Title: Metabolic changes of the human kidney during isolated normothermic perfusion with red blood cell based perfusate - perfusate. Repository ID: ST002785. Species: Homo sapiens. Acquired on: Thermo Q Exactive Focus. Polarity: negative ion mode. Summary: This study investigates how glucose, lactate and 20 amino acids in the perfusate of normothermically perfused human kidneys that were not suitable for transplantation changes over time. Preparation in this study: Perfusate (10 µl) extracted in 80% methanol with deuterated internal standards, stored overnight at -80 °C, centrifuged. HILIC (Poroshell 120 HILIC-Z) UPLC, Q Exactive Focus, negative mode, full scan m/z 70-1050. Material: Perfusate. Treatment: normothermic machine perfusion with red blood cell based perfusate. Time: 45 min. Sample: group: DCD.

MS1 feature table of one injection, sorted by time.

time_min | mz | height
12.63 | 383.930 | 1.4e5
12.63 | 522.830 | 8.7e4
12.63 | 575.997 | 6.6e4
12.63 | 440.898 | 5.9e4
12.63 | 79.957 | 3.3e4
12.64 | 113.993 | 4.3e4
12.64 | 192.911 | 7.5e4
12.64 | 142.245 | 7.4e4
12.64 | 116.072 | 7.1e4
12.65 | 94.990 | 6.2e4
12.65 | 298.905 | 5.8e4
12.65 | 111.000 | 5.0e4
12.65 | 378.898 | 4.7e4
12.65 | 253.217 | 4.3e4
12.66 | 140.981 | 1.9e5
12.66 | 82.003 | 1.7e5
12.66 | 165.040 | 9.1e4
12.66 | 88.040 | 8.5e4
12.66 | 76.979 | 8.4e4
12.66 | 137.036 | 5.4e4
12.66 | 219.175 | 8.2e4
12.66 | 119.000 | 5.6e4
12.66 | 294.906 | 5.3e4
12.66 | 436.967 | 4.4e4
12.66 | 272.958 | 4.1e4
12.67 | 446.880 | 1.3e5
12.67 | 248.960 | 1.2e5
12.67 | 184.994 | 8.9e4
12.67 | 140.977 | 8.7e4
12.67 | 462.880 | 7.2e4
12.67 | 408.867 | 6.0e4
12.67 | 452.064 | 5.7e4
12.67 | 364.902 | 4.5e4
12.67 | 151.026 | 2.9e5
12.67 | 141.053 | 1.4e5
12.67 | 418.893 | 4.4e4
12.67 | 337.236 | 4.2e4
12.67 | 315.254 | 3.6e4
12.68 | 166.993 | 2.7e5
12.68 | 80.012 | 2.0e5
12.68 | 171.139 | 1.2e5
12.68 | 181.072 | 9.7e4
12.68 | 393.918 | 7.8e4
12.68 | 140.968 | 7.7e4
12.68 | 135.045 | 5.4e4
12.68 | 444.901 | 4.8e4
12.68 | 119.001 | 4.8e4
12.68 | 119.947 | 4.1e4
12.68 | 272.922 | 4.0e4
12.68 | 248.986 | 2.2e5
12.68 | 314.969 | 1.0e5
12.68 | 223.108 | 7.7e4
12.68 | 474.941 | 7.2e4
12.68 | 188.059 | 6.0e4
12.68 | 344.319 | 5.8e4
12.68 | 141.056 | 5.0e4
12.68 | 254.961 | 3.9e4
12.69 | 78.956 | 9.4e4
12.69 | 186.077 | 6.7e4
12.69 | 162.978 | 6.5e4
12.69 | 466.934 | 5.8e4
12.69 | 304.939 | 4.3e4
12.69 | 99.033 | 3.8e4
12.69 | 143.071 | 6.5e4
12.69 | 317.976 | 5.0e4
12.69 | 254.371 | 4.7e4
12.70 | 356.918 | 1.1e5
12.70 | 196.866 | 9.3e4
12.70 | 354.925 | 6.6e4
12.70 | 248.057 | 5.9e4
12.70 | 474.046 | 4.7e4
12.70 | 118.969 | 3.8e4
12.70 | 368.911 | 3.5e4
12.70 | 85.029 | 3.5e4
12.70 | 100.010 | 2.4e5
12.70 | 164.978 | 1.3e5
12.70 | 163.087 | 1.2e5
12.70 | 137.996 | 6.0e4
12.70 | 396.911 | 5.5e4
12.70 | 229.002 | 5.3e4
12.71 | 588.009 | 1.6e5
12.71 | 364.877 | 1.1e5
12.71 | 342.895 | 9.6e4
12.71 | 472.067 | 7.1e4
12.71 | 452.080 | 6.8e4
12.71 | 254.897 | 6.1e4
12.71 | 376.906 | 5.2e4
12.71 | 706.838 | 5.0e4
12.71 | 477.970 | 3.3e4
12.71 | 658.775 | 6.5e4
12.71 | 76.979 | 6.5e4
12.71 | 74.033 | 4.1e4
12.71 | 221.104 | 3.6e4
12.72 | 115.007 | 2.8e5
12.72 | 250.940 | 4.8e4
12.72 | 444.927 | 4.6e4
12.72 | 174.896 | 2.4e5
12.72 | 287.078 | 1.2e5
12.72 | 390.063 | 7.3e4
12.72 | 294.904 | 6.7e4
